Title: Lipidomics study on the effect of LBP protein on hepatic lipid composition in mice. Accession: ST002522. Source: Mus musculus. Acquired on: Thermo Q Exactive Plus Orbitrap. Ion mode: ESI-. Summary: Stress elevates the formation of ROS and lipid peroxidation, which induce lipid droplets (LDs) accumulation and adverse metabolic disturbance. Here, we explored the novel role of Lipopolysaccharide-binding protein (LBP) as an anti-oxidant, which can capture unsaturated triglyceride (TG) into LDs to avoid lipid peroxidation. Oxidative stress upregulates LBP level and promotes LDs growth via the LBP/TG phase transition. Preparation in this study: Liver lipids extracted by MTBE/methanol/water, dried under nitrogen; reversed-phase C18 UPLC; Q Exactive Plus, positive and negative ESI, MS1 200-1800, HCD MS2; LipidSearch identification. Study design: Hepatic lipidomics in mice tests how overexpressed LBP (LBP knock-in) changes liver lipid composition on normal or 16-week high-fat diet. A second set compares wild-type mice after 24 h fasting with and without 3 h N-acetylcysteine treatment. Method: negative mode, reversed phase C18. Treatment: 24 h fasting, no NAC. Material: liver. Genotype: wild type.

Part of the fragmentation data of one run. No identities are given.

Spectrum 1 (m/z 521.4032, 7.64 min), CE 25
104.9631 3
301.2068 3
374.4359 3
479.0880 4
521.4032 100

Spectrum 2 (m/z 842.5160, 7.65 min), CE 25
112.9847 100
210.8662 3
255.2335 19
279.2328 5
301.1991 4
301.2323 6
319.2277 50
368.9892 4
480.3106 20
714.4937 4
782.5361 36

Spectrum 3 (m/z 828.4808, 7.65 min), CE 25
109.9677 7
144.9119 6
152.9954 14
253.2169 60
255.2323 20
283.2426 35
301.2137 22
303.2317 11
327.2330 100
391.2285 10
430.0418 7
450.2609 17
518.2491 14
760.4932 87
768.5403 16
828.4839 42

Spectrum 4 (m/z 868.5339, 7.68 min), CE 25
87.8855 8
111.8637 8
140.0107 8
253.2176 30
255.2333 12
301.2081 16
301.2420 10
303.2327 100
345.2452 26
389.2057 9
450.8745 10
480.3113 13
679.9818 8
736.4907 61
808.5457 29
868.5331 66

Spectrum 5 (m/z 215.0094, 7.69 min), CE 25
214.9606 1
214.9704 1
215.0094 100
215.1277 1

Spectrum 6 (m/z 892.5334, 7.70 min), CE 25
112.9846 81
136.9201 3
152.9950 10
255.2326 48
281.2272 20
283.2436 9
301.2141 3
309.3128 3
325.2185 16
327.2330 21
391.2277 13
440.0955 3
613.9901 3
760.4891 31
764.5192 4
834.5181 3
860.2816 4
892.5356 100

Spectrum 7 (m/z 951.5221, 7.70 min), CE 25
110.9460 3
140.8737 2
144.9161 2
152.9948 4
190.9777 2
223.0025 3
238.9029 2
241.0109 13
281.2504 11
281.2805 3
301.2306 9
303.2311 12
322.0345 3
417.2429 9
579.2953 9
636.9495 3
883.5347 100
883.7330 4

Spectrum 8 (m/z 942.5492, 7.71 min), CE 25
112.9846 100
123.9072 6
181.1219 7
195.8181 6
216.0706 6
229.8015 7
296.8144 6
467.4933 7

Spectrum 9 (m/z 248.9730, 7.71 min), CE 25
112.9850 1
248.9730 100

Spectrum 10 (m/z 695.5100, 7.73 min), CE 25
152.9948 24
168.0424 27
201.9892 21
255.2336 100
279.2321 23
281.2469 20
303.2330 42
363.7721 19
391.2272 32
409.2363 22

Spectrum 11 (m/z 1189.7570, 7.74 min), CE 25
168.0553 3
205.1598 7
233.1544 34
257.1553 12
301.2118 12
486.2239 4
503.9471 4
732.5774 4
913.5859 18
955.6044 8
983.5862 5
1171.7469 60
1189.7551 100

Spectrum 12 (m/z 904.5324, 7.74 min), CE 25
99.0729 6
112.9846 100
206.0467 6
288.7653 6
301.2146 20
404.8043 6
438.3297 5

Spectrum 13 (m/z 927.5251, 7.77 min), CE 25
92.0914 3
152.9948 7
241.0109 11
279.2328 9
281.2484 11
301.1961 3
301.2324 9
417.2411 5
579.2932 6
582.8622 3
583.1747 3
761.7250 3
859.5342 100

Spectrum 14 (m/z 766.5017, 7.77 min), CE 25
78.9579 3
79.1096 2
168.0060 3
168.0423 9
168.0651 2
253.2164 3
254.2196 2
255.2327 31
259.2427 3
272.7505 2
279.2308 3
303.2327 100
304.2347 5
329.3250 3
480.2800 6
705.5468 5
706.5588 58
766.5104 66

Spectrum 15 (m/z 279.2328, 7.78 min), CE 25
98.0233 1
279.2328 100

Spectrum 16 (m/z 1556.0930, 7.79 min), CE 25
87.6687 7
94.2378 5
99.4509 7
102.9878 5
103.4754 5
110.9564 6
120.8103 6
123.3920 5
229.2322 9
253.2177 36
254.2198 12
255.2341 9
279.2328 100
280.2374 33
297.8545 6
301.2091 6
301.2412 6
317.8963 6
467.1461 6
740.5236 84
741.5261 88
769.5030 16
1075.1295 7

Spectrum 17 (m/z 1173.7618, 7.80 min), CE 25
168.0574 5
349.8928 5
389.0305 4
1173.7627 100

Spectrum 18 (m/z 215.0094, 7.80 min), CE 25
214.9599 1
215.0094 100
215.1277 1

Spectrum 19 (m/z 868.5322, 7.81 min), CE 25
112.9847 100
192.1679 2
303.2357 3
338.1419 2
481.4639 3
772.1819 2
868.5443 5

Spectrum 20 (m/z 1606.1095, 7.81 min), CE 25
144.9075 5
247.7430 4
253.2177 25
254.2207 4
259.2440 4
279.1988 6
279.2329 100
280.2354 26
286.5966 4
301.2154 11
303.2331 75
304.2363 19
368.2739 4
389.0891 4
504.3101 8
700.8619 5
740.5220 52
741.5280 45
790.5424 51
791.5410 55
845.5431 4

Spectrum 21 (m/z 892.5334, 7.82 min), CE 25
87.0076 9
112.9847 100
246.8624 4
255.2329 6
320.2415 6
327.2326 6
390.1541 4
391.2280 6
516.9743 4
530.1404 4
599.0195 5
655.0362 5
892.5378 20

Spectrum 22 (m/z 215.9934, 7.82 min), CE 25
144.0084 2
215.9934 100

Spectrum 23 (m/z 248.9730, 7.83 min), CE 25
248.9111 1
248.9730 100
249.0218 1
249.0349 1
249.1496 1

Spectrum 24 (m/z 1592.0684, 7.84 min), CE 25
78.6769 4
126.2284 4
140.0114 5
161.9207 4
176.8642 3
213.2008 4
279.2330 61
283.2438 33
301.2220 25
303.2327 12
327.2331 78
476.2760 11
621.0252 4
647.5372 4
662.0490 4
727.1974 5
786.5093 100
831.5079 4
956.3987 4
1176.8165 4

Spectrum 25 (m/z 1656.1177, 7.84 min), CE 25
75.6216 5
77.8902 4
87.6622 4
87.8375 5
113.2466 4
144.9113 5
168.0446 7
171.8898 4
259.2414 5
279.2329 57
280.2356 13
292.7890 4
301.2068 13
301.2477 7
303.2328 100
304.2356 32
325.4632 4
402.2559 4
504.3093 11
790.5395 83
791.5428 77

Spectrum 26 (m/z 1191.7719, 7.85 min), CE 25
110.9430 5
128.9109 5
128.9261 5
137.9407 5
144.9009 5
187.9846 6
191.1313 4
194.0683 5
205.1590 8
240.0930 5
277.1810 13
301.2233 34
385.9280 4
421.8369 4
430.2594 5
521.2810 6
726.4247 5
726.5558 7
756.8056 6
809.4108 5
871.5794 5
913.5804 13
973.6038 19
1191.7726 100

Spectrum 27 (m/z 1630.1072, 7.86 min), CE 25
78.6667 9
87.6542 11
119.8349 9
236.1728 9
255.2326 20
279.2337 48
301.2206 68
303.2334 87
320.6635 8
330.6201 9
634.3047 10
764.5264 86
790.5430 100

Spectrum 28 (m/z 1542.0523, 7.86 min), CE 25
78.6735 6
87.3885 6
87.6588 5
88.8531 5
101.8440 6
139.5954 5
140.0113 8
159.7247 7
194.2978 5
253.2164 25
279.2324 45
283.2424 16
301.2258 13
303.2330 100
327.2331 73
421.9397 6
441.7827 7
450.2618 10
476.2810 8
481.7635 6
736.4947 45
786.5071 99
1104.1572 7
1511.1750 8

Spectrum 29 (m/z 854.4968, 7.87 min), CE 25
196.0368 6
203.0573 5
229.1966 7
279.2329 80
280.2357 16
283.2429 43
303.2322 77
304.2372 21
305.2399 16
327.2328 94
476.2775 14
519.4546 6
542.9426 6
698.1840 6
786.5093 100
794.5533 26

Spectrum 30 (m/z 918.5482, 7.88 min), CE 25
112.9846 100
144.9080 2
228.1554 2
245.9596 2
301.2157 6
303.2357 4
327.2341 4
918.5482 8

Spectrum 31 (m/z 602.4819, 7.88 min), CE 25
226.8864 4
301.2053 2
301.2379 2
364.7030 1
413.9555 2
528.3507 2
602.4833 100

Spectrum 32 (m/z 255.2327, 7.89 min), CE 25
110.9498 2
202.9054 3
226.0185 2
255.2325 100

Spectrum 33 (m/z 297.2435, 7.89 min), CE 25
93.1316 3
105.8482 3
110.9434 3
297.2433 100

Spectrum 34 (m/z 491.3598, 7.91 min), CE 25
90.0748 34
130.0817 31
131.0053 31
226.9860 100
301.2155 75
365.6870 36
436.4123 32

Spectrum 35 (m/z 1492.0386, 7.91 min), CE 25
176.2233 11
253.2171 45
255.2319 20
256.2358 14
259.2416 15
279.2338 75
280.2355 27
301.2373 21
303.2322 100
304.2360 33
448.9581 11
450.8231 10
736.4976 55
737.5029 56
745.5029 78
746.5063 69

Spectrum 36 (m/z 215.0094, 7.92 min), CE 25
214.9599 1
215.0094 100
215.0481 1
215.0576 1
215.1284 1

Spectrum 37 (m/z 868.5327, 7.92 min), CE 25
112.9846 100
135.0597 3
255.2332 5
257.2260 3
273.9708 2
301.2170 18
631.5333 3
736.4930 13
740.5206 3
868.5366 16

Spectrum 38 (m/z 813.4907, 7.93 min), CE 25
152.9951 5
255.2328 23
279.2328 74
303.2322 4
329.2467 3
330.2533 3
391.2260 3
465.2608 2
483.2716 3
745.5030 100

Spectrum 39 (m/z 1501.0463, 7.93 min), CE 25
82.8333 4
84.2230 3
86.3860 3
128.5209 3
231.3762 3
255.2317 19
279.2328 58
413.6562 3
543.4915 3
745.5035 100
791.9923 3
938.4061 3
1098.0771 4

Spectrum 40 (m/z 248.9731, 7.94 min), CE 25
248.9730 100
249.0354 1
249.1502 1

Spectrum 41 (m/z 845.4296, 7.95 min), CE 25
110.9437 29
157.1285 23
217.9203 26
232.1420 25
236.9274 37
255.2334 47
301.2267 100
340.3593 26
366.6547 28
409.7935 24
425.1226 27
754.3920 45
827.4254 36

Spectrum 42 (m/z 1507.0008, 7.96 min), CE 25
98.2698 13
98.5014 10
170.2183 10
187.2826 10
228.1300 24
255.2334 37
270.0880 10
279.2322 100
280.2367 30
290.2748 11
301.2329 18
384.2999 9
426.5161 10
745.5049 84
746.5060 76
1237.1383 12
1325.0197 12
1477.5385 11

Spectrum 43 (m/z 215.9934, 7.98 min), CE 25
144.0079 2
215.9933 100

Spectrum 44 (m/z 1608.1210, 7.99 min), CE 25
85.1702 3
279.2329 100
504.3073 6
766.5398 72
826.5607 4

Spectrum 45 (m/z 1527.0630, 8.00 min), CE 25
82.8335 4
84.2916 3
87.6635 4
98.2777 3
115.5325 3
119.6259 3
120.3598 3
125.1332 3
151.8537 3
152.9949 4
154.5781 3
189.1794 4
255.2324 22
279.2327 80
279.2661 6
281.2477 3
301.2073 15
301.2491 5
391.2272 4
483.2726 4
745.5045 100
771.5117 5
929.6274 3
1146.8096 3

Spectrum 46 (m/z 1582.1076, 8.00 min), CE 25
77.7346 2
78.6700 3
85.1706 3
110.9387 3
148.5421 2
234.7324 3
240.9551 3
253.2181 7
255.2332 9
264.4297 3
277.2171 23
279.1984 5
279.2330 100
301.2058 4
301.2391 5
740.5253 54
766.4037 2
766.5396 57
800.5414 4
826.5648 4
1003.2874 3

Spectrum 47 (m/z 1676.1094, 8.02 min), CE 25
80.6142 4
112.9846 100
131.0499 5
139.0598 5
178.0174 4
272.6711 5
279.2331 17
293.5265 4
301.2108 14
301.2469 6
404.2528 6
594.7115 5
719.2523 5
767.5475 6
871.5326 9
1134.3523 5

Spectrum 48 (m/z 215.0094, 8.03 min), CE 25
215.0094 100
215.0482 1
215.0585 1
215.1274 1

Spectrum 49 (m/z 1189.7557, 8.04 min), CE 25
220.1468 5
221.1294 3
221.1543 100
221.1799 2
228.9781 3
231.1769 2
257.1554 11
273.1480 3
275.1671 4
605.3860 4
913.5833 72
961.8597 2
967.5951 100
968.5985 2
1189.7567 70

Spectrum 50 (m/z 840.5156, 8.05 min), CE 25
111.0061 12
152.9938 11
187.9487 12
197.2265 12
227.2054 25
255.2323 63
279.2315 45
280.2378 28
281.2476 19
282.2500 22
283.2415 30
301.2161 26
303.2318 27
327.2332 72
530.2858 17
772.5211 100
840.5209 76

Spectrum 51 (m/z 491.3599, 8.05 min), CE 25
111.0779 75
140.0607 69
143.0414 78
259.0051 100
372.6646 91
